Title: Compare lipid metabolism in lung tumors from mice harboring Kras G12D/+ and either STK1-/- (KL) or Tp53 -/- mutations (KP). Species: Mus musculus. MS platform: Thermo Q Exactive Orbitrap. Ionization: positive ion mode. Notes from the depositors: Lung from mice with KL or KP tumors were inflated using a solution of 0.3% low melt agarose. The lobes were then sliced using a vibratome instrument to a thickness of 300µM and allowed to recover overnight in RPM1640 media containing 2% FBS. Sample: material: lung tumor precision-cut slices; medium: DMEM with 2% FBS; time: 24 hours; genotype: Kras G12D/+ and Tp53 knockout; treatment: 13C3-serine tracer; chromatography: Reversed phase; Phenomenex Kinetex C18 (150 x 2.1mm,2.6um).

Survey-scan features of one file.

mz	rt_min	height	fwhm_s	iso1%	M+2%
452.249	4.89	2.4e6	11	19	4
365.241	4.89	6.0e5	5	16	28
343.259	4.90	1.6e6	6	17	-
286.201	4.90	8.9e5	7	16	-
441.332	4.91	1.1e6	7	26	-
463.314	4.91	9.8e5	5	22	-
530.428	4.92	2.5e6	5	27	4
509.335	4.92	9.3e5	5	32	-
287.244	4.93	9.4e5	101	-	-
673.384	4.94	1.5e6	8	33	31
266.152	4.94	1.0e6	10	13	8
250.178	4.95	4.1e6	8	21	-
336.202	4.96	7.6e5	9	13	-
343.188	4.97	5.6e6	5	15	-
516.209	4.97	3.9e6	9	26	8
295.227	4.97	8.9e5	25	18	-
365.170	4.97	6.3e5	5	15	-
451.353	4.98	9.9e5	4	29	-
498.390	4.99	6.3e5	5	27	-
266.173	4.99	9.0e5	15	13	-
449.149	5.00	1.4e6	5	21	-
353.280	5.00	6.1e5	5	25	-
311.269	5.01	3.4e6	5	22	-
466.175	5.01	1.1e6	5	18	-
333.251	5.01	6.2e5	5	18	-
452.385	5.04	7.9e5	5	28	-
387.180	5.05	1.2e6	5	-	-
296.220	5.05	6.6e5	6	17	-
455.348	5.05	2.3e6	8	26	4
477.330	5.05	1.8e6	6	24	-
383.168	5.06	1.3e6	5	17	-
467.384	5.07	1.7e6	5	27	-
386.290	5.07	9.7e5	7	21	-
327.264	5.07	9.6e5	5	17	-
507.377	5.07	8.3e5	6	27	-
586.416	5.07	5.5e5	15	-	-
616.463	5.07	5.4e5	16	30	-
696.552	5.08	5.7e5	5	45	-
306.290	5.10	6.5e5	5	18	-
512.406	5.12	1.7e6	5	30	4
411.358	5.12	7.7e5	5	24	-
534.388	5.12	6.5e5	5	31	-
310.235	5.14	3.5e6	6	16	-
263.082	5.19	1.2e6	6	18	-
469.364	5.20	3.9e6	5	28	4
491.346	5.20	3.2e6	5	25	4
659.405	5.20	1.1e6	6	30	41
281.172	5.20	6.4e5	5	13	-
347.267	5.21	3.2e6	5	20	-
481.400	5.21	2.6e6	5	28	5
384.333	5.21	2.3e6	5	19	-
382.295	5.21	1.9e6	26	26	-
329.005	5.21	1.8e6	21	10	-
521.393	5.21	1.1e6	5	26	-
263.201	5.21	5.7e5	6	19	-
313.237	5.22	1.8e6	6	18	-
423.358	5.23	1.2e6	13	30	-
674.505	5.23	6.0e5	10	44	-
327.008	5.24	1.8e6	20	10	-
331.002	5.24	6.3e5	18	-	-
459.354	5.25	5.6e5	8	-	-
400.306	5.26	5.6e6	6	23	2
258.206	5.26	4.0e6	5	15	-
422.288	5.26	2.6e6	8	22	-
280.188	5.26	1.9e6	5	13	-
425.374	5.27	1.8e6	5	26	-
465.366	5.27	9.6e5	5	24	-
256.227	5.29	2.4e6	9	17	-
644.458	5.29	6.4e5	10	33	-
425.337	5.33	6.5e5	7	29	-
312.326	5.35	5.6e5	25	23	-
540.437	5.36	6.2e5	8	32	-
272.222	5.37	6.1e5	6	16	-
509.393	5.38	9.7e5	6	28	-
337.105	5.38	5.7e5	6	21	-
437.374	5.39	2.2e6	9	28	4
609.161	5.39	5.7e5	5	32	-
626.187	5.40	2.1e6	5	31	6
631.142	5.40	1.5e6	5	31	7
732.547	5.40	5.7e5	7	42	-
406.293	5.40	1.3e6	32	24	-
315.196	5.41	8.7e5	5	19	-
414.321	5.41	6.0e5	6	25	-
496.411	5.42	1.1e6	5	26	-
285.242	5.42	1.0e6	21	20	-
339.301	5.42	5.5e5	5	21	-
439.353	5.43	1.7e6	6	27	4
433.331	5.46	1.9e6	5	27	-
702.500	5.47	7.4e5	7	33	-
364.285	5.47	7.3e5	53	24	-
383.279	5.47	6.1e5	7	23	-
257.222	5.48	1.5e6	5	15	-
408.308	5.48	1.2e6	24	22	-
464.337	5.53	1.0e6	5	25	-
325.201	5.54	6.3e5	5	19	-
409.342	5.55	1.3e6	6	23	-
690.539	5.55	8.2e5	5	38	-
453.369	5.56	3.0e6	5	28	4
734.526	5.58	8.6e5	6	36	9
287.222	5.58	6.3e5	5	17	-
344.280	5.59	1.5e6	4	19	-
413.337	5.59	1.5e6	5	25	-
423.289	5.59	6.0e5	5	17	-
690.500	5.60	1.1e6	6	34	9
387.193	5.61	2.6e6	5	20	-
381.251	5.61	1.4e6	4	20	7
402.344	5.62	9.4e5	3	18	-
312.326	5.63	7.2e5	8	-	-
261.181	5.63	5.5e5	5	-	-
646.473	5.64	1.3e6	5	32	8
353.316	5.64	1.1e6	5	20	-
357.311	5.64	5.8e5	9	-	-
279.232	5.65	1.7e6	8	20	-
311.126	5.66	1.9e6	7	11	4
376.305	5.66	1.7e6	7	22	-
292.227	5.66	5.4e5	5	14	-
685.583	5.67	1.3e6	5	40	9
441.368	5.67	5.8e5	12	29	-
332.279	5.67	5.7e6	7	17	1
297.242	5.67	3.5e6	8	19	-
337.235	5.67	1.9e6	10	20	-
602.447	5.67	1.7e6	6	33	7
289.180	5.67	9.7e5	12	18	-
411.358	5.67	9.1e5	5	30	-
599.116	5.69	5.4e5	6	35	-
271.274	5.70	2.4e6	8	16	-
558.421	5.72	1.9e6	6	33	6
288.253	5.73	4.3e6	8	18	-
371.327	5.73	6.6e5	8	-	-
388.306	5.74	1.4e6	6	23	-
309.183	5.74	9.7e5	6	-	-
321.149	5.74	6.2e5	6	19	-
514.395	5.75	1.9e6	6	23	6
423.358	5.77	3.5e6	6	26	4
445.340	5.77	1.2e6	5	22	6
482.406	5.77	5.9e5	6	27	-
470.369	5.79	1.9e6	6	25	-
303.232	5.81	1.3e6	6	21	-
486.401	5.81	7.1e5	5	24	-
427.353	5.81	3.7e6	5	25	4
327.078	5.81	1.6e6	5	17	-
449.335	5.81	1.1e6	5	22	10
434.311	5.83	6.8e5	5	16	-
279.195	5.84	1.1e6	9	15	-
355.152	5.85	2.2e6	5	14	-
328.215	5.85	2.1e6	5	14	7
426.342	5.85	1.9e6	6	18	-
323.267	5.87	1.7e6	6	18	-
352.321	5.88	6.0e6	10	24	2
350.305	5.88	4.4e6	24	-	-
392.313	5.88	1.8e6	9	26	-
334.310	5.88	1.4e6	9	21	-
528.411	5.88	8.4e5	8	-	-
429.380	5.88	6.6e5	10	30	-
386.326	5.89	5.1e6	21	24	-
291.195	5.89	3.8e6	5	19	-
382.316	5.89	1.3e6	6	12	-
748.541	5.89	1.3e6	5	22	-
256.144	5.89	1.2e6	5	12	35
644.494	5.89	9.7e5	5	35	-
331.188	5.89	8.9e5	4	21	-
724.451	5.89	7.0e5	5	31	-
370.295	5.90	1.3e6	6	22	-
430.888	5.90	6.1e5	6	-	-
600.468	5.91	2.0e6	5	28	6
355.284	5.91	1.5e6	9	21	-
680.425	5.91	9.5e5	5	33	-
484.384	5.91	9.0e5	8	29	-
410.324	5.91	8.5e5	10	21	-
556.442	5.92	3.7e6	5	29	6
425.373	5.92	9.2e5	5	31	-
354.300	5.92	6.5e5	6	26	-
292.284	5.93	4.8e6	5	18	-
377.197	5.93	3.7e6	5	16	5
704.515	5.93	2.5e6	5	34	8
297.240	5.93	2.4e6	4	12	-
372.241	5.93	2.3e6	5	17	6
399.179	5.93	1.6e6	6	16	-
388.342	5.93	1.5e6	10	26	-
636.398	5.93	1.4e6	5	29	-
313.274	5.94	2.3e6	26	-	-
286.293	5.94	1.4e6	10	-	-
592.372	5.94	1.9e6	5	26	-
341.305	5.94	1.5e6	23	25	-
517.371	5.94	6.6e5	5	25	-
421.223	5.95	5.5e6	5	19	4
548.346	5.95	3.3e6	5	23	4
465.249	5.95	3.0e6	5	23	6
429.318	5.95	2.3e6	5	19	-
399.241	5.95	1.6e6	5	18	-
407.337	5.95	1.4e6	5	24	-
473.345	5.95	1.3e6	5	21	-
321.263	5.95	1.2e6	6	19	-
385.292	5.95	1.1e6	5	20	-
341.266	5.95	1.1e6	5	20	-
440.358	5.95	9.7e5	7	24	-
443.267	5.95	8.0e5	5	24	-
283.263	5.95	6.5e5	14	20	-
660.489	5.96	3.2e6	5	39	8
443.205	5.96	1.1e6	5	24	-
